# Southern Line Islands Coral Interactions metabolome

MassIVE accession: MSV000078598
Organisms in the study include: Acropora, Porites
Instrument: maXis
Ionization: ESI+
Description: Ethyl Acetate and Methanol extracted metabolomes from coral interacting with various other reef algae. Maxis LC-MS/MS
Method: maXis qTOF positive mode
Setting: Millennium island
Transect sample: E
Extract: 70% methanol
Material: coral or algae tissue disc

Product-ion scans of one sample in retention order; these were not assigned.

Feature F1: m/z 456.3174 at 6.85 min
389.254 100
371.172 60
181.061 50
305.170 50
377.239 50
398.156 49
207.062 44
342.266 43
178.013 43
239.091 43
308.898 43
397.248 43
453.234 43
239.128 41
301.980 41
313.199 41
398.217 41
237.116 40
293.232 40
321.245 40
454.270 40
180.109 39

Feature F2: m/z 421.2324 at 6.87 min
419.188 100
146.983 62
107.087 45
115.050 45
419.308 44
310.875 42
321.149 42
339.070 39
292.152 36
393.229 36
293.140 35
221.058 35
361.239 35
247.062 34
289.176 34
405.222 33
171.887 31
206.119 31
376.108 31
123.045 31
261.869 31
307.145 30

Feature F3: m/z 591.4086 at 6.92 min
591.408 100
320.140 63
306.131 49
457.362 49
557.758 49
360.335 48
323.085 47
497.263 47
315.197 46
317.163 46
350.988 45
485.983 45
207.068 44
348.231 44
363.250 44
365.129 44
531.856 44
133.084 43
282.945 43
377.305 43
381.197 43
406.822 43

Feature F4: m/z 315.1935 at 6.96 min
199.117 100
203.111 58
249.889 52
167.062 51
183.153 50
249.923 50
258.907 50
171.115 50
187.105 50
257.139 50
136.918 47
181.063 47
274.933 47
143.090 46
151.113 45
200.118 45
202.114 45
268.934 45
158.844 44
96.995 42
123.113 42
203.918 42

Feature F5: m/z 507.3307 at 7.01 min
507.330 100
505.278 5
505.337 5
237.112 5
250.180 5
279.201 4
505.798 4
151.153 4
165.067 4
333.085 4
367.182 4
199.109 4
236.065 3
243.127 3
505.399 3
261.154 3
479.113 3
237.063 3
323.153 3
438.833 3
245.151 3
347.047 3

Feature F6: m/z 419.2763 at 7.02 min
419.277 100
417.269 10
417.189 7
357.679 6
135.050 5
193.086 5
313.156 5
273.111 5
265.073 5
299.074 5
361.210 5
400.320 5
401.268 5
379.868 5
278.084 4
320.186 4
300.919 4
341.245 4
404.164 4
166.091 4
376.130 4
225.791 4

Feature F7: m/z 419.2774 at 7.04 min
419.278 100
293.137 8
207.113 6
150.102 6
359.249 6
131.089 5
294.139 5
330.902 5
286.306 5
155.070 5
236.185 5
378.163 5
274.907 4
272.244 4
283.172 4
417.234 4
305.204 4
347.273 4
285.109 4
321.827 4
366.858 4
307.211 4

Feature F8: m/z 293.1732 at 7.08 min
180.063 100
183.042 45
193.086 43
177.097 41
164.096 39
201.082 37
119.088 36
121.099 36
244.892 36
163.933 35
291.291 35
105.065 33
132.900 33
182.053 33
95.083 32
234.950 32
111.971 31
134.066 31
199.997 31
179.068 31
180.095 31
171.120 30

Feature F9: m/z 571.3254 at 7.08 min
301.141 100
293.169 85
302.146 26
291.225 16
294.179 15
270.313 10
133.089 8
289.118 7
323.109 7
350.704 7
421.217 7
439.516 6
254.068 6
334.092 6
293.244 6
301.201 6
315.191 6
197.120 5
226.959 5
295.142 5
179.100 5
181.050 5

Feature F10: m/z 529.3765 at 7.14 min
419.171 100
111.051 77
365.186 73
247.204 65
263.171 65
291.230 64
267.955 59
195.180 57
426.228 57
52.050 56
121.064 56
296.155 52
409.274 52
118.977 51
205.012 51
256.125 51
454.412 51
242.249 50
293.173 50
315.202 50
389.302 50
163.116 49

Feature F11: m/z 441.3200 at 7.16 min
247.209 100
121.064 81
212.902 75
383.211 69
119.051 66
135.082 66
155.108 66
139.998 65
159.079 65
130.964 62
163.110 60
165.086 60
89.057 59
169.077 58
376.226 58
121.085 56
290.198 56
148.126 55
219.038 55
248.117 55
217.087 53
197.081 52

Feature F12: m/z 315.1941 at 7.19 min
219.173 100
307.155 74
203.138 57
123.078 51
220.177 51
143.088 46
175.087 42
220.978 40
315.195 37
199.030 36
159.074 35
189.124 35
244.124 35
134.108 33
119.089 32
169.080 32
190.089 32
197.039 32
109.103 31
115.073 31
157.058 31
219.018 31
